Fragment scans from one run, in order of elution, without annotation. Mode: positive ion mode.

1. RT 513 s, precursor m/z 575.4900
ms2 = {
    93.071: 6,
    120.084: 4,
    145.104: 4,
    150.062: 4,
    217.211: 7,
    223.099: 5,
    249.117: 5,
    264.128: 5,
    277.141: 5,
    278.213: 5,
    279.176: 7,
    281.185: 10,
    319.224: 14,
    378.323: 8,
    393.232: 4,
    449.272: 6,
    489.298: 5,
    535.384: 23,
    536.392: 17,
    537.401: 100,
    538.395: 11,
    538.423: 5
}

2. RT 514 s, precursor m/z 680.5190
ms2 = {
    176.067: 15,
    231.084: 5,
    237.163: 4,
    251.168: 5,
    253.196: 4,
    259.117: 12,
    260.125: 6,
    302.136: 55,
    303.144: 30,
    304.152: 100,
    305.142: 6,
    305.156: 24,
    306.155: 4,
    377.320: 15,
    378.317: 7,
    570.450: 4,
    639.414: 14,
    640.407: 6,
    641.436: 29,
    642.414: 7,
    642.443: 10,
    647.405: 4
}

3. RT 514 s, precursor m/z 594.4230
ms2 = {
    175.073: 20,
    218.075: 18,
    218.085: 33,
    225.158: 23,
    251.180: 50,
    256.205: 21,
    293.221: 16,
    371.298: 33,
    375.237: 16,
    377.317: 100,
    377.335: 30,
    378.315: 52,
    427.369: 16,
    485.332: 16,
    507.390: 24,
    521.440: 17,
    523.432: 18,
    553.358: 19,
    553.385: 22,
    559.411: 20,
    581.239: 18,
    594.426: 39
}

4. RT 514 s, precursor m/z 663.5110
ms2 = {
    147.092: 7,
    372.344: 8,
    402.266: 7,
    407.204: 10,
    407.281: 7,
    408.271: 9,
    409.238: 9,
    439.192: 22,
    473.371: 9,
    491.379: 7,
    495.257: 52,
    495.279: 37,
    496.264: 30,
    497.273: 8,
    551.332: 65,
    552.335: 8,
    607.400: 30,
    608.397: 21,
    624.446: 9,
    633.482: 12,
    635.505: 13,
    663.510: 100
}

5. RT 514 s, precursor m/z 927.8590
ms2 = {
    119.089: 21,
    165.136: 19,
    273.195: 18,
    319.244: 17,
    355.240: 17,
    439.291: 23,
    522.388: 30,
    597.482: 17,
    600.508: 17,
    613.480: 23,
    615.512: 18,
    620.532: 18,
    629.486: 23,
    647.467: 22,
    647.501: 32,
    648.456: 18,
    671.501: 50,
    672.481: 39,
    826.374: 35,
    864.097: 100,
    925.740: 42,
    925.829: 39
}

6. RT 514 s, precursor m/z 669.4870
ms2 = {
    202.087: 7,
    295.104: 6,
    295.136: 7,
    313.269: 6,
    328.150: 20,
    331.106: 6,
    335.221: 36,
    377.324: 10,
    378.311: 10,
    387.139: 9,
    391.246: 7,
    522.235: 6,
    599.356: 6,
    609.427: 15,
    612.376: 14,
    624.492: 30,
    624.518: 24,
    626.403: 9,
    629.373: 11,
    640.433: 9,
    654.476: 6,
    669.489: 100
}

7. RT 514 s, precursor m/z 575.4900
ms2 = {
    149.135: 16,
    158.105: 21,
    174.144: 22,
    182.109: 20,
    187.096: 21,
    237.118: 16,
    253.198: 22,
    275.138: 17,
    319.225: 29,
    377.323: 19,
    378.326: 36,
    417.276: 21,
    449.263: 20,
    450.269: 52,
    451.277: 33,
    504.309: 17,
    535.376: 72,
    535.402: 37,
    536.383: 30,
    537.407: 100,
    556.425: 25,
    557.399: 17
}

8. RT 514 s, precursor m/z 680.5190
ms2 = {
    122.026: 4,
    132.088: 4,
    160.077: 4,
    176.063: 4,
    253.194: 5,
    293.231: 5,
    302.135: 38,
    303.140: 46,
    304.151: 100,
    305.153: 26,
    353.273: 7,
    377.318: 11,
    377.333: 4,
    378.326: 9,
    389.209: 3,
    638.453: 4,
    639.398: 11,
    639.440: 6,
    640.425: 5,
    641.434: 6,
    642.420: 4,
    665.480: 6
}

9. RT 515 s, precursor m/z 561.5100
ms2 = {
    81.071: 82,
    111.085: 25,
    119.087: 29,
    137.094: 25,
    170.115: 91,
    175.076: 27,
    177.164: 85,
    223.151: 41,
    245.218: 27,
    245.233: 42,
    262.252: 47,
    266.124: 27,
    283.125: 23,
    437.284: 27,
    441.807: 100,
    502.452: 28,
    519.279: 35,
    519.303: 49,
    520.426: 33,
    521.308: 67,
    521.354: 46,
    521.378: 27
}

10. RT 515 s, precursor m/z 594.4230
ms2 = {
    109.102: 23,
    145.101: 23,
    171.082: 26,
    183.118: 28,
    207.083: 36,
    218.081: 66,
    240.038: 22,
    251.177: 67,
    253.192: 33,
    257.189: 24,
    263.134: 66,
    284.073: 62,
    309.212: 24,
    377.315: 100,
    377.329: 46,
    378.320: 76,
    395.331: 36,
    521.434: 32,
    523.452: 43,
    553.374: 20,
    578.500: 20,
    594.425: 55
}

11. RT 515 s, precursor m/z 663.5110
ms2 = {
    282.198: 10,
    282.284: 9,
    325.191: 10,
    337.272: 11,
    385.164: 8,
    429.105: 9,
    439.195: 18,
    495.265: 94,
    496.251: 16,
    496.278: 26,
    551.328: 51,
    552.346: 25,
    607.395: 44,
    615.495: 17,
    621.415: 15,
    622.418: 8,
    623.427: 10,
    624.450: 14,
    624.485: 15,
    625.477: 11,
    661.487: 31,
    663.511: 100
}

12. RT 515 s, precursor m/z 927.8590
ms2 = {
    81.068: 19,
    163.157: 14,
    190.945: 22,
    221.224: 11,
    353.230: 100,
    376.311: 11,
    377.316: 13,
    395.486: 12,
    452.357: 11,
    481.357: 14,
    508.374: 11,
    627.622: 18,
    631.497: 20,
    642.514: 12,
    647.505: 13,
    648.484: 19,
    671.477: 16,
    673.506: 11,
    725.531: 21,
    812.610: 11,
    907.703: 12,
    927.850: 22
}

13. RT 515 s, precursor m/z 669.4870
ms2 = {
    166.083: 30,
    266.127: 30,
    279.225: 26,
    293.216: 42,
    323.160: 26,
    335.212: 62,
    335.229: 26,
    389.208: 24,
    392.211: 31,
    395.097: 30,
    426.344: 37,
    429.093: 28,
    460.336: 38,
    526.299: 71,
    554.384: 25,
    610.359: 90,
    624.516: 58,
    625.507: 41,
    626.470: 30,
    635.464: 100,
    651.627: 26,
    654.483: 31
}

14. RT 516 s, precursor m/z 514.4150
ms2 = {
    160.076: 42,
    161.078: 5,
    202.087: 100,
    203.089: 18,
    219.112: 7,
    262.256: 3,
    276.266: 11
}

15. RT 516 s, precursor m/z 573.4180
ms2 = {
    159.117: 28,
    160.120: 21,
    173.138: 19,
    251.173: 21,
    253.204: 28,
    263.124: 22,
    277.133: 27,
    277.148: 19,
    283.264: 21,
    317.210: 25,
    319.217: 19,
    353.168: 28,
    355.197: 33,
    377.318: 100,
    381.195: 30,
    447.254: 30,
    448.254: 22,
    449.263: 67,
    449.319: 22,
    450.274: 53,
    489.296: 28,
    555.435: 24
}

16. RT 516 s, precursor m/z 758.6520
ms2 = {
    86.098: 12,
    125.000: 5,
    184.073: 100,
    185.076: 9,
    498.372: 7,
    671.521: 8,
    672.532: 3
}

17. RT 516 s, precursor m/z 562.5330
ms2 = {
    119.085: 33,
    151.150: 29,
    169.107: 74,
    175.149: 40,
    239.141: 53,
    264.257: 26,
    264.269: 33,
    306.301: 41,
    349.679: 29,
    439.816: 32,
    441.810: 100,
    442.801: 52,
    481.348: 97,
    482.360: 39,
    483.360: 54,
    499.342: 83,
    520.402: 36,
    521.400: 26,
    522.391: 39,
    522.523: 63,
    525.365: 33,
    545.400: 42
}

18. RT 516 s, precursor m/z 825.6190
ms2 = {
    317.178: 3,
    332.196: 4,
    381.147: 10,
    431.848: 4,
    434.093: 4,
    449.202: 100,
    450.206: 27,
    450.227: 6,
    451.214: 11,
    596.750: 3,
    619.908: 4
}

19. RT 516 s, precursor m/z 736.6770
ms2 = {
    276.274: 88,
    277.268: 49,
    314.273: 93,
    319.195: 70,
    333.217: 45,
    335.276: 69,
    344.169: 54,
    353.195: 53,
    361.135: 40,
    377.314: 50,
    407.957: 68,
    457.206: 58,
    475.373: 43,
    498.366: 100,
    506.868: 43,
    516.805: 48,
    526.369: 45,
    626.367: 66,
    658.168: 45,
    693.363: 59,
    695.350: 42,
    718.559: 59
}

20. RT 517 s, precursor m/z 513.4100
ms2 = {
    160.076: 38,
    161.079: 5,
    202.086: 100,
    203.089: 16,
    219.113: 7,
    262.252: 7,
    276.267: 10,
    432.853: 4,
    452.868: 3,
    471.392: 4,
    496.377: 6,
    513.403: 22
}

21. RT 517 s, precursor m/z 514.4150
ms2 = {
    160.076: 44,
    161.080: 6,
    175.085: 6,
    176.069: 4,
    193.098: 5,
    202.087: 100,
    203.089: 25,
    219.111: 7,
    221.109: 4,
    259.241: 4,
    262.253: 17,
    276.270: 32,
    277.274: 7,
    351.130: 10,
    496.378: 4,
    497.363: 3
}

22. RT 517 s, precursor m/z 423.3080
ms2 = {
    203.107: 34,
    207.048: 7,
    263.131: 8,
    265.155: 9,
    283.173: 19,
    295.192: 11,
    298.192: 100,
    298.828: 9,
    299.194: 34,
    303.216: 50,
    308.336: 7,
    321.221: 7,
    339.181: 8,
    340.219: 9,
    341.145: 11,
    353.290: 14,
    359.166: 7,
    384.114: 12,
    391.299: 15,
    405.314: 10,
    409.217: 9,
    409.314: 9
}

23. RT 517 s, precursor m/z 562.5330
ms2 = {
    95.093: 12,
    270.831: 16,
    309.187: 17,
    313.267: 13,
    322.123: 12,
    326.225: 14,
    340.027: 13,
    343.384: 12,
    357.178: 14,
    398.348: 12,
    413.751: 15,
    441.799: 41,
    481.350: 100,
    482.355: 25,
    483.357: 25,
    488.265: 30,
    489.273: 17,
    499.371: 22,
    500.364: 15,
    545.274: 16,
    545.304: 13,
    546.311: 17
}

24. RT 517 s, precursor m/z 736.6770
ms2 = {
    87.046: 64,
    177.105: 55,
    385.054: 64,
    392.243: 100,
    405.660: 85,
    420.206: 56,
    474.382: 56,
    523.265: 68,
    525.742: 67,
    539.506: 97,
    571.767: 69,
    584.513: 58,
    585.258: 60,
    585.617: 56,
    595.487: 53,
    597.488: 95,
    608.990: 55,
    621.665: 73,
    655.764: 70,
    676.514: 56,
    714.426: 68,
    720.591: 71
}

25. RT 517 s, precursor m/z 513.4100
ms2 = {
    160.076: 46,
    176.069: 8,
    193.095: 12,
    202.085: 100,
    203.089: 10,
    219.111: 5,
    253.021: 4,
    262.249: 5,
    276.269: 17,
    351.130: 5,
    454.365: 4,
    471.377: 4,
    473.352: 6,
    496.361: 3,
    496.392: 3,
    497.387: 7,
    513.405: 16
}

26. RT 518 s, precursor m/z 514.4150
ms2 = {
    148.067: 4,
    160.076: 50,
    161.082: 6,
    175.086: 6,
    176.070: 21,
    193.098: 17,
    202.087: 100,
    203.082: 8,
    203.096: 10,
    219.113: 5,
    259.242: 7,
    262.253: 14,
    276.257: 13,
    276.270: 41,
    346.837: 6,
    348.838: 4,
    353.134: 5,
    432.861: 4,
    473.359: 15,
    474.351: 5,
    474.370: 9,
    514.415: 12
}

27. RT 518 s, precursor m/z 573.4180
ms2 = {
    143.074: 20,
    209.135: 25,
    249.161: 25,
    277.146: 65,
    289.143: 21,
    298.180: 21,
    319.258: 27,
    359.294: 20,
    377.322: 81,
    378.323: 45,
    393.200: 24,
    396.225: 22,
    415.231: 24,
    447.254: 26,
    449.268: 100,
    478.543: 24,
    493.247: 20,
    531.306: 94,
    532.313: 24,
    554.429: 20,
    555.380: 28,
    557.373: 28
}

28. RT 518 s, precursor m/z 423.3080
ms2 = {
    109.102: 13,
    119.088: 14,
    188.023: 14,
    212.151: 20,
    236.830: 13,
    260.831: 14,
    272.078: 29,
    275.189: 16,
    281.935: 14,
    298.198: 100,
    299.201: 14,
    303.100: 14,
    334.837: 15,
    340.984: 15,
    342.096: 17,
    351.168: 12,
    364.655: 12,
    384.113: 39,
    385.854: 13,
    400.165: 13,
    409.213: 17,
    419.815: 20
}

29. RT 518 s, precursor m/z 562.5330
ms2 = {
    227.035: 19,
    277.172: 17,
    281.133: 25,
    309.078: 22,
    350.852: 16,
    353.092: 25,
    402.958: 17,
    436.732: 36,
    438.199: 17,
    441.799: 40,
    441.821: 18,
    444.983: 21,
    483.212: 14,
    485.219: 28,
    486.230: 19,
    488.271: 43,
    490.285: 48,
    501.226: 18,
    544.295: 100,
    544.475: 15,
    545.303: 26,
    546.311: 48
}

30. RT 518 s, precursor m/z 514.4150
ms2 = {
    160.077: 29,
    161.081: 6,
    163.167: 4,
    175.087: 11,
    176.073: 19,
    193.096: 13,
    202.086: 100,
    203.089: 8,
    220.118: 4,
    262.240: 6,
    262.255: 9,
    276.268: 17,
    277.270: 4,
    351.136: 7,
    387.154: 4,
    405.853: 6,
    414.805: 4,
    471.410: 4,
    473.357: 15,
    491.361: 7,
    497.379: 4,
    514.412: 8
}

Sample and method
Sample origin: Lecanicillium psalliotae
MS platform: Xevo TQ MS
Strain: H35
Medium: coffee
Data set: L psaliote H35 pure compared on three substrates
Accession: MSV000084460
